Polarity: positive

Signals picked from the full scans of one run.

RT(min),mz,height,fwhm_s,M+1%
4.13,151.038,4.3e1,4,-
4.14,128.949,5.2e1,3,-
4.14,145.924,1.4e1,4,-
4.14,100.508,1.2e1,4,-
4.15,956.130,2.6e1,3,-
4.15,581.138,1.6e1,6,-
4.15,691.298,1.4e1,4,-
4.16,592.108,6.9e1,2,-
4.16,619.070,6.4e1,4,-
4.16,1129.290,5.7e1,3,59
4.16,591.607,4.3e1,4,-
4.16,1151.283,4.1e1,3,-
4.16,1184.211,3.3e1,3,-
4.16,619.575,1.4e1,3,-
4.17,665.088,3.1e1,5,-
4.17,610.268,2.8e1,7,-
4.18,659.069,1.7e1,6,-
4.18,159.966,1.5e1,10,-
4.19,112.016,2.0e1,6,-
4.19,181.047,5.0e1,3,-
4.19,143.958,1.3e1,6,-
4.20,597.181,3.1e1,4,-
4.21,611.148,4.3e1,3,-
4.21,757.209,3.3e1,6,-
4.21,100.512,1.1e1,4,-
4.22,114.970,1.2e1,7,-
4.23,757.223,3.9e1,3,-
4.23,330.239,2.4e1,2,-
4.24,141.961,4.8e1,5,-
4.24,610.265,1.9e1,2,-
4.25,111.985,1.9e1,6,-
4.27,449.104,4.9e1,3,-
4.29,1212.297,4.3e1,3,55
4.29,945.655,3.0e1,4,-
4.29,594.179,2.9e1,3,-
4.29,653.075,2.4e1,3,-
4.29,1247.233,2.3e1,4,-
4.29,326.042,2.2e1,3,-
4.29,614.130,1.9e1,3,-
4.29,601.369,1.1e1,4,-
